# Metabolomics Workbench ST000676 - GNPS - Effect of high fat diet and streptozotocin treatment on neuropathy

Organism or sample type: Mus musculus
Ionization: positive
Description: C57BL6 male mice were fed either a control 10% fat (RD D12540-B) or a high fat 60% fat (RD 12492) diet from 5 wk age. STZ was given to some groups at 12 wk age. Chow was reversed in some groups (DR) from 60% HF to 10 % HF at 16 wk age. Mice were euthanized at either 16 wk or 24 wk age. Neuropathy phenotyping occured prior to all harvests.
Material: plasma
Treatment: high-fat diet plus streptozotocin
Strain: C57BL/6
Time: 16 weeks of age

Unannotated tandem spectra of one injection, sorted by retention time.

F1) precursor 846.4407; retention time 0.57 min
119.0858:135 135.0807:58 281.1387:148 295.1180:52 397.2015:55 415.2109:999 432.2375:580 846.4399:194

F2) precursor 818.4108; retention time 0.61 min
119.0865:93 281.1384:67 387.1807:302 404.2070:201 415.2116:999 432.2381:553 818.4100:295

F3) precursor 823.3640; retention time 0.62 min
409.1617:247 437.1930:999 823.3652:335

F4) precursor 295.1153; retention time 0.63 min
97.0279:55 105.0710:140 109.0719:50 133.0647:999 135.1190:43 151.0752:91 161.1016:91 162.1003:71 165.1371:54 222.1145:55 231.2120:48 249.2220:148 259.2015:59 277.1020:43 277.1166:79 277.2141:958 278.1245:53 295.1154:807

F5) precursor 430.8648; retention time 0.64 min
119.0860:76 120.0885:59 133.0645:999 279.1238:150 297.1338:832 414.1887:53 414.2065:101 415.2108:68

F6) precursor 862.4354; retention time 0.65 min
119.0854:87 281.1387:48 297.1340:130 415.2113:999 431.2075:189 432.2370:478 448.2329:157 862.4282:317

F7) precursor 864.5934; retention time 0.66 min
119.0856:94 282.1346:116 297.1371:156 298.1325:125 415.2123:915 416.2157:999 417.2185:565 432.1988:215 432.2325:521 433.2328:589 434.2452:337 437.2018:101 449.2274:201 450.1798:128 450.2281:154 450.2746:150 450.2963:103 453.1710:243

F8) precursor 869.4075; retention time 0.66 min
453.1668:515 454.1708:715 455.1683:999

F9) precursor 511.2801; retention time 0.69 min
97.0766:697 437.1981:78 453.1649:262 511.2788:999

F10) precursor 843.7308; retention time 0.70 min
119.0865:122 279.1221:46 281.1393:49 395.1870:47 413.1990:237 415.2100:999 428.2806:44 429.1097:44 429.2621:64 429.3289:46 430.2177:146 432.2394:537 437.1938:109 453.1680:438 454.1693:87 455.1676:106 456.1693:121 457.1807:141

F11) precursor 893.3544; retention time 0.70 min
437.1906:95 453.1665:733 454.1729:57 478.1623:63 479.1664:999 893.3664:640

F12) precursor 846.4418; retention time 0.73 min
119.0857:111 135.0807:50 281.1386:130 295.1182:47 397.2016:51 415.2109:999 432.2376:493 846.4399:146

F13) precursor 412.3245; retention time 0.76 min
89.0609:76 133.0857:99 177.1112:42 201.1828:31 283.1758:220 395.2992:686 412.3234:999

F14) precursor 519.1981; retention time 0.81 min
416.2139:48 437.1926:999 459.1743:208 519.1918:234

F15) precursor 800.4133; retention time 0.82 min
119.0854:80 281.1370:59 313.1208:76 369.1815:509 386.2084:294 415.2112:999 432.2372:320 800.4111:331

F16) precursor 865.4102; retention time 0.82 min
437.1923:191 451.2086:999 453.1679:97 865.4075:442

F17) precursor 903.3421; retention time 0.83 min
453.1604:96 488.2585:18 489.1347:340 867.3564:339 903.3352:999

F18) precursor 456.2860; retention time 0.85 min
59.0628:532 60.0649:49 60.0800:42 88.1135:999 119.0855:110 133.0841:62 156.1407:60 201.1826:47 261.1103:65 397.2099:60 439.2510:41 439.3117:104 439.3317:142 439.3594:44 454.7274:93

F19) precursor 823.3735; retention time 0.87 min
407.1798:88 408.1846:133 409.1678:482 437.1920:999 438.1954:186 439.1998:134 453.1650:63 455.1690:55 823.3755:883

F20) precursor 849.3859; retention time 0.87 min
119.0864:44 415.2113:175 416.2125:393 417.2173:340 418.2197:160 432.2368:53 433.2409:109 434.2419:95 435.1682:999 435.2445:59 437.1916:663 453.1662:74 849.3767:731

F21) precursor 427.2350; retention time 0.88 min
59.0632:195 119.0862:24 283.1721:11 284.1750:19 410.3187:28 427.2347:999

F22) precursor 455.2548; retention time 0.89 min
59.0630:315 455.2531:999

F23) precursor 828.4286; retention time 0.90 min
119.0854:131 263.1262:153 397.2012:958 414.2266:999 415.2092:332 432.2350:172 828.4315:401

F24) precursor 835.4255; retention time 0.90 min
420.1855:59 421.2093:999 437.1934:926

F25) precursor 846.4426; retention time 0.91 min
119.0860:79 281.1387:80 415.2114:999 432.2378:340 846.4401:198

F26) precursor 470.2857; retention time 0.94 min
74.0976:153 88.1132:30 89.0614:80 102.1294:63 133.0870:128 177.1127:66 215.2034:34 221.1372:29 259.2232:44 327.2021:247 429.1347:67 453.3405:718 470.2918:999

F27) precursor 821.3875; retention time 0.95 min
407.1829:873 437.1937:999 453.1676:67 821.3830:584

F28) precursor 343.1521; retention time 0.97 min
105.0344:191 163.0752:925 227.0446:92 234.0626:49 240.2279:114 261.1084:71 287.0655:72 301.1313:75 301.1459:97 302.1417:999 308.2763:172

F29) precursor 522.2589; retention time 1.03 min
105.0704:98 265.1053:65 337.0221:79 385.1621:88 393.0864:270 449.1454:999 479.2170:59 505.2215:647

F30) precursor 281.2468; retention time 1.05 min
57.0724:42 122.0326:55 123.0312:41 133.0668:63 149.0226:504 150.0257:833 151.0277:999 205.0857:51 206.0885:86 207.0909:192 263.2320:48 281.2487:267

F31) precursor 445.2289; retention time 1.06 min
59.0627:170 119.0869:66 120.0873:18 133.0731:10 135.0742:20 167.0728:10 202.9671:33 235.1386:17 236.9188:14 301.1419:34 333.0948:16 343.1343:12 362.9597:17 396.1899:46 428.2080:153 428.2497:14 428.2833:18 445.2341:999

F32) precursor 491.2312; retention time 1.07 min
59.0613:145 104.1112:12 133.1008:6 145.0463:9 146.9837:10 213.1359:23 213.1544:8 280.1243:13 347.1659:10 429.1671:16 431.1549:33 431.1959:16 432.2223:49 474.3047:11 491.2325:999

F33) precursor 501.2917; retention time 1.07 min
59.0631:84 119.0847:23 146.1047:11 187.1463:9 286.2205:9 301.1382:16 321.0272:12 329.2675:18 343.2245:25 359.2566:10 360.2645:162 415.2113:67 419.1841:104 419.2127:26 445.1583:8 483.2710:55 484.2488:13 501.2883:999

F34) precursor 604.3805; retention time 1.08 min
102.1290:17 121.0674:14 177.1263:98 184.0769:16 207.0990:94 219.1379:15 263.1625:189 274.2685:13 313.2709:26 441.3247:42 475.2178:30 475.2390:42 531.2802:30 531.3024:28 545.2046:25 573.2879:12 587.3683:52 604.3824:999

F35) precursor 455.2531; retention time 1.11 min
59.0633:362 414.2677:16 455.2531:999

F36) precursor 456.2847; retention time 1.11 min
59.0626:999 60.0639:94 60.0816:44 88.1136:329 98.0978:74 119.0860:148 156.1363:699 183.1185:51 261.1090:146 263.1295:224 397.1980:154 398.2491:123 403.3125:105 412.2701:135 421.3108:78 439.2465:189 439.2913:60

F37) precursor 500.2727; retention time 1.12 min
133.0992:11 159.1156:11 173.0216:9 198.0527:9 263.1340:13 267.2089:16 285.2257:9 328.2558:15 328.2691:9 359.2555:216 441.2611:10 482.2664:106 500.2755:999

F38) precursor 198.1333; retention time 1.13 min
141.0636:42 142.0635:62 143.0720:47 154.0631:50 166.0655:44 167.0730:500 168.0802:238 180.0791:72 181.0854:55 182.0962:999 183.1036:51 196.1095:63

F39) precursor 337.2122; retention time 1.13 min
59.0631:887 133.0648:195 144.0961:40 159.1140:65 187.1115:63 279.0938:112 319.2477:53 337.2113:999

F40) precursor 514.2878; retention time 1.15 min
83.0897:91 100.1120:488 119.0846:278 156.1327:63 156.1418:114 281.1412:65 363.1879:61 413.1961:72 415.2071:477 441.0472:54 455.2206:213 456.2213:55 456.2882:999 479.3399:56 497.2415:249 497.2697:144 497.3418:57 497.3969:115

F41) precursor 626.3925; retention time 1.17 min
184.0733:139 550.3295:65 568.3397:999 626.3932:145

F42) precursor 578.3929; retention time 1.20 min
184.0731:281 502.3269:46 520.3398:999 578.3915:175

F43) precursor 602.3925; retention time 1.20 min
184.0728:162 526.3275:53 544.3391:999 602.3936:167

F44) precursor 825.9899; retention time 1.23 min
104.1071:49 184.0735:50 483.2451:222 507.2470:107 520.3440:143 531.2438:125 542.3221:999 543.3292:66 544.3407:135 566.3209:500 568.3356:176 590.3179:458

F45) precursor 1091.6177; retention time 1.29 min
507.2485:52 544.3361:46 566.3199:999 590.3183:462

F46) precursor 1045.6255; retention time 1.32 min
520.3403:999 544.3408:320 568.3394:61 1045.6270:670

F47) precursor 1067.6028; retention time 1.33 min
483.2487:24 520.3408:27 521.3431:20 542.3223:476 566.3194:147 590.3203:25 1067.6179:999

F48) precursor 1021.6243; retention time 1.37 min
496.3392:84 520.3392:999 544.3392:155 1021.6267:629

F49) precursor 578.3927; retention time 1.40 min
184.0733:112 502.3286:80 520.3386:999 578.3923:141

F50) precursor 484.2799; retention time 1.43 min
119.0875:5 147.1096:8 184.0701:14 185.0783:23 186.0810:14 327.1949:6 361.2968:25 423.2314:21 431.3331:21 431.3525:31 431.3682:21 441.2604:108 449.3651:92 467.3170:22 467.3551:14 467.3734:14 484.2757:999

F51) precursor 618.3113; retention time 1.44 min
104.1073:27 184.0744:8 319.1943:32 439.1955:8 443.1855:13 455.1839:33 499.2131:26 502.2609:68 558.2874:150 559.1703:13 618.3082:999

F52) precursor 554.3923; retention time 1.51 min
184.0733:206 478.3300:93 496.3394:999 554.3925:148

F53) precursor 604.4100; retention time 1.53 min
184.0730:108 528.3448:50 546.3556:999 604.4092:196

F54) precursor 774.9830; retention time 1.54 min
104.1071:37 459.2543:41 460.2565:24 477.2211:26 496.3438:113 497.3601:28 502.3420:22 518.3220:111 518.3423:24 519.3336:40 520.3240:32 527.3215:37 534.2939:117 534.3182:48 535.2960:110 536.3004:106 616.2159:23 774.9771:999

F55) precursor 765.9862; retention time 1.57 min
459.2497:201 518.3209:999 519.3257:82 765.9875:260

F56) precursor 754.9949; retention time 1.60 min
184.0736:48 459.2465:135 478.3268:46 496.3395:702 497.3464:57 518.3211:999 519.3267:62 754.9933:172

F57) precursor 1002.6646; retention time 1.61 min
496.3387:237 518.3192:140 991.6713:999 992.6760:208 1002.6583:986

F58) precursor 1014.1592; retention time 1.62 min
459.2475:220 460.2524:84 518.3218:999 519.3251:545 1014.1538:725

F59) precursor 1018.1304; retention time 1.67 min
184.0726:191 478.3280:57 496.3390:613 497.3401:285 504.3448:35 518.3181:26 522.3548:558 523.3557:326 625.4581:33 626.4600:31 1015.4395:47 1018.1321:999

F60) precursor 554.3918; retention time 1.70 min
184.0728:130 478.3289:92 496.3389:999 554.3925:142

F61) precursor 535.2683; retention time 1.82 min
59.0628:892 104.1084:322 119.0863:177 184.0757:102 229.0022:135 240.0957:87 263.1236:106 327.2903:145 328.2931:83 384.1935:106 435.1596:136 475.2844:85 476.2292:417 504.3380:137 518.2569:999 523.3553:169 524.3622:209 525.3745:100

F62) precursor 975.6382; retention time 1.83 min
496.3391:183 522.3569:999 544.3355:161 561.3121:116 671.2980:46 975.6345:825

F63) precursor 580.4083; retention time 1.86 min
184.0730:103 504.3428:71 522.3549:999 580.4071:157

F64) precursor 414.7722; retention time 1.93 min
119.0858:999 133.0659:46 135.0784:129 162.9444:58 184.0736:135 192.9536:48 208.0013:41 240.1013:137 275.1518:66 281.1324:48 309.2083:236 319.1985:41 379.3243:83 397.2105:68 414.7717:759

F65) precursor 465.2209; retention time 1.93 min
119.0835:59 131.0830:49 149.0509:43 167.0615:41 197.0733:107 220.1246:292 223.1483:115 225.0692:68 234.1413:57 235.1479:999 237.1637:294 259.0114:96 281.1110:81 299.1183:66 313.1371:82 331.1456:626 465.2204:404

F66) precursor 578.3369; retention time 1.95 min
88.1130:197 184.0724:62 229.0032:21 298.2678:34 435.1645:116 449.1466:70 457.1884:38 457.2029:39 502.3332:30 518.2498:57 518.2792:20 518.3117:37 519.2698:20 519.3107:46 520.3430:320 561.2729:64 561.3620:35 578.3389:999

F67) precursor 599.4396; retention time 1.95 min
319.1937:999 470.2289:46 512.3574:48 526.2856:43

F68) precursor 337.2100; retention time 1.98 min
59.0627:999 151.0953:81 279.1000:42 319.1946:317 320.2928:59 337.2098:562

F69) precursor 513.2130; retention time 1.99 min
184.0742:52 186.0774:41 457.1525:999 495.3557:56 513.2137:440

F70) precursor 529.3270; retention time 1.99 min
104.1079:57 133.0844:15 240.0954:18 327.2971:24 328.2057:34 329.2078:56 330.2139:48 433.1961:13 445.1925:23 470.2829:14 473.1265:92 473.1573:13 492.2720:40 492.3494:78 499.7975:45 512.4215:26 527.6531:25 529.3259:999

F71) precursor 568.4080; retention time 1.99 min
184.0732:111 492.3440:75 510.3549:999 568.4078:151

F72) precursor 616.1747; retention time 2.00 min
89.0599:5 133.0852:9 177.1107:6 415.2544:12 416.2590:23 417.2622:31 451.2252:7 498.1600:5 534.3524:7 554.3054:6 557.1598:111 599.4620:10 614.2158:7 616.1766:999

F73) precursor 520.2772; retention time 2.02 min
104.1077:42 184.0729:235 313.1192:191 447.1946:372 502.3286:95 503.2552:999

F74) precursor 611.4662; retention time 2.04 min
104.1076:41 184.0714:56 492.3518:55 493.2903:45 510.3565:999 511.3615:57 549.3075:144 551.2936:87
